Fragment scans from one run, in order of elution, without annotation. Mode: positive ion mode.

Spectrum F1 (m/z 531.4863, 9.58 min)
strong (>30%): 226.9506 531.4883
medium (5-30%): 90.9772 158.9629 362.9337
weak (<5%): 125.0257 159.9663 166.0888 214.1326 226.9892 227.9548 228.9213 272.8020 284.9663 294.9349 325.1408 448.2187 528.4875

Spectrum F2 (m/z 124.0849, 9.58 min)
strong (>30%): 124.0865
weak (<5%): 83.0595 92.0036 115.9642

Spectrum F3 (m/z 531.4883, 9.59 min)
strong (>30%): 226.9514 531.4879
medium (5-30%): 90.9761 158.9656
weak (<5%): 120.9880 158.9402 162.9973 183.2330 227.9572 228.9612 229.0340 313.0223 362.9121 384.3909 398.3002 489.8253 492.9859 529.4080

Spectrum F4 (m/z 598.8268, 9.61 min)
strong (>30%): 226.9504 362.9335
medium (5-30%): 116.0807 120.9896 122.0262 158.9650 200.9538 280.9622 284.8233 294.9464 321.3273 326.8987 414.7860 430.9059 460.8715 487.1776 596.0501 596.5890

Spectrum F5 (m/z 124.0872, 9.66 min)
strong (>30%): 124.0865
weak (<5%): 83.0585

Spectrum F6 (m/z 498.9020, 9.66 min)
strong (>30%): 90.9761 226.9534
medium (5-30%): 158.9605 162.9971 182.8997 184.8863 198.9990 199.9807 216.9147 318.8690 349.1626 362.9154 365.0083 430.0717 439.9370 454.0637 456.9944 457.3578

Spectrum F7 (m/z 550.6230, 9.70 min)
strong (>30%): 550.6263
medium (5-30%): 298.3473
weak (<5%): 90.9746 99.0779 108.0852 158.9606 159.9739 185.8891 216.9117 218.9189 243.9485 300.2878 349.2594 397.2750 412.9682 493.2712 548.3535 548.5158

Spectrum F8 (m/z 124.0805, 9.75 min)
strong (>30%): 79.0556 83.0573 84.0521 105.9512 115.9669

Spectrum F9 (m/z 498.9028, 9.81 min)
strong (>30%): 158.9626 226.9539
medium (5-30%): 90.9761 184.8898 204.9826 218.9285 253.2809 263.3227 264.9788 294.9446 306.9591 362.9171 388.8479 460.9975
weak (<5%): 161.0193 162.9930 176.9628 233.0476

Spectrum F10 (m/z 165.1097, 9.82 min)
strong (>30%): 119.9756 124.0894 125.0825 141.0701 150.0616
medium (5-30%): 83.0584 84.0463 129.9693 148.0878

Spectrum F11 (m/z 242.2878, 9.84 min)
strong (>30%): 242.2841
medium (5-30%): 85.1029 107.9665 172.9803 174.0106 184.8915
weak (<5%): 173.0824 198.9546 216.1271

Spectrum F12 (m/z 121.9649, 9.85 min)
strong (>30%): 121.9657
weak (<5%): 111.0522

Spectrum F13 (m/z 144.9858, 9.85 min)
strong (>30%): 121.9655 144.9824
medium (5-30%): 123.9645 131.9622

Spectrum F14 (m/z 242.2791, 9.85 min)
strong (>30%): 85.1009 90.9748 106.9483 107.9630 173.9896 175.0143 176.0919 213.1047

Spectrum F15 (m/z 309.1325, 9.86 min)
strong (>30%): 309.1329
medium (5-30%): 90.9755 173.0009 174.9396 179.1055 179.1840 184.8874 191.0144 193.0083 197.0616 268.9921 293.2253
weak (<5%): 142.9067 226.9525 239.9782 252.2339 262.9992 266.9935

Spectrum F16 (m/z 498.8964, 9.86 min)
strong (>30%): 158.9653 226.9527
medium (5-30%): 90.9766 124.0558 151.0498 192.0825 227.9519 256.0204 323.1132 345.0225 362.9246 363.9235 369.0022 397.1855 429.1468 437.2231 496.3086 497.3173

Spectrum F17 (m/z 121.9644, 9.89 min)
strong (>30%): 121.9661
medium (5-30%): 122.0593 122.0973

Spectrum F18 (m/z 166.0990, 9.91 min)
strong (>30%): 124.0854 166.0977
medium (5-30%): 80.9430 83.0591 122.0856 149.0871 152.9337
weak (<5%): 148.0883 149.0648

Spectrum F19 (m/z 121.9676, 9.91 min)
strong (>30%): 121.9665
medium (5-30%): 94.0696
weak (<5%): 82.0631

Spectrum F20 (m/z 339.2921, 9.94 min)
strong (>30%): 337.1037
medium (5-30%): 163.9031 198.1375 265.2408 339.2903
weak (<5%): 151.1505 205.0849 282.9643 336.9913

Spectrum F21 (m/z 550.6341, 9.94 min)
strong (>30%): 550.6308
medium (5-30%): 298.3502
weak (<5%): 105.0020 107.9608 142.1705 211.0436 213.0743 226.9383 247.0667 255.1211 299.3474 348.9913 382.9426 416.9525 538.2242 542.6648 547.9973 548.4651

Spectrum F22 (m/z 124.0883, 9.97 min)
strong (>30%): 124.0869
weak (<5%): 83.0600 97.0295 105.9493 107.0569

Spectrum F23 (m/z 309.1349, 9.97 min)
strong (>30%): 309.1320
medium (5-30%): 82.9402 106.9641 158.9651 184.8952 193.1066 232.0061 237.1127 239.1225 251.1081 267.0656 267.1581 288.1036 307.1362
weak (<5%): 199.1088 241.9725 307.1853

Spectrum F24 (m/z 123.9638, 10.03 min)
strong (>30%): 83.0595 123.9628

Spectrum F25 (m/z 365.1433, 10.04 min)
strong (>30%): 90.9764 158.9639 226.9503
medium (5-30%): 90.9435 138.0996 179.0707 185.8891 209.0812 213.9139 228.0706 252.8703 294.9483 296.8764 319.0549 321.9941 322.9661 363.1455 363.2636

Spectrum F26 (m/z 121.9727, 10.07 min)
strong (>30%): 121.9641 122.0968
medium (5-30%): 122.0676

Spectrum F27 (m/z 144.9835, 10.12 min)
strong (>30%): 121.9653
medium (5-30%): 123.9672 131.9608 144.9802

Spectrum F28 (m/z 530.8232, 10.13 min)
strong (>30%): 226.9504
medium (5-30%): 90.9754 158.9637 294.9359
weak (<5%): 159.9654 257.0843 274.9589 393.0391 394.9552 396.0233 396.0653 405.1963 449.1251 463.2321 465.0266 484.9571 489.8141 509.4874

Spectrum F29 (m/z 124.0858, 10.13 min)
strong (>30%): 124.0867
weak (<5%): 84.0562 106.0648

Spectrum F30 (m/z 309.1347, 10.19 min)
strong (>30%): 309.1308
medium (5-30%): 90.9562 90.9763 107.9665 172.0089 172.9763 174.0230 184.8844 213.0637 214.9537 227.0498 237.1167 268.9951 307.1490 307.1846

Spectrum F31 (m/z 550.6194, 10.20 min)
strong (>30%): 90.9752 158.9631 226.9552 298.3503 548.1805 548.6071
medium (5-30%): 216.9190 218.9224 228.9560 232.9723 243.9435 258.0028 276.0167 296.3318 412.9926 479.9886 510.9975 523.6563

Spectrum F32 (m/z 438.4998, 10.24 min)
strong (>30%): 438.5041
weak (<5%): 120.9802 135.0763 142.9425 148.9286 158.9643 170.9495 186.2247 190.9705 216.0380 217.9186 226.9536 368.9986 372.1595 373.2472 395.2167 408.2260 436.4256

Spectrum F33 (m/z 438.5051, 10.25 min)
strong (>30%): 438.5047
medium (5-30%): 436.1972
weak (<5%): 87.0424 147.0152 163.0017 179.0698 186.9952 234.0263 261.1452 322.8680 331.9492 337.1774 371.1623 372.9730 391.2117 392.7748 398.9987 436.9837

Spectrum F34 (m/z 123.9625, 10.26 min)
strong (>30%): 84.0800 123.9658
medium (5-30%): 83.0485 84.0590

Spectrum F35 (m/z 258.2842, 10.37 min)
strong (>30%): 90.9752
medium (5-30%): 108.9825 134.0588 147.0154 176.0775 188.9478 190.0209 190.9003 191.0120 191.9643 201.1193 208.9114 229.1499 229.1795 258.2815

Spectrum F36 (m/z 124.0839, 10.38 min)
strong (>30%): 124.0864
weak (<5%): 83.0589 84.0442 85.0629

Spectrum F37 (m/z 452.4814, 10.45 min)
strong (>30%): 90.9741 201.2077 216.9247 409.2222 450.3338
medium (5-30%): 107.9672 129.9845 226.9502 229.2397 242.9318 248.9784 257.3013 276.9431 284.2980 315.1417 318.9936 383.1770 444.4252

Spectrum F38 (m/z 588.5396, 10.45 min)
strong (>30%): 588.5422
medium (5-30%): 143.8216 147.0029 148.0095 148.9341 182.0554 216.9241 218.9140 226.9524 247.0929 256.9042 352.9077 418.9875 429.9366 476.9479 554.3395 585.4949 585.5863

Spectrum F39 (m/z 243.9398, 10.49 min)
strong (>30%): 242.2826
medium (5-30%): 107.9647 123.0873 124.0902 133.9750 172.0937 175.0988 175.9872 188.1097 217.0841 242.1406
weak (<5%): 106.9536 139.0902

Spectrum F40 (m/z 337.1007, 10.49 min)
strong (>30%): 104.0072 132.9779 132.9878 134.9998 158.9704 172.1155 215.1021 220.9110 249.1120 269.0724 269.9627 270.9847 296.1531
medium (5-30%): 139.0398 267.1528

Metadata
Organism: Homo sapiens
MS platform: impact
Time: day 6
Clinical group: healthy
Extract: ethanol-water (9:1)
Method: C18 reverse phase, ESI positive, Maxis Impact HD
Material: feces
Project: Malawi Legume Study
Repository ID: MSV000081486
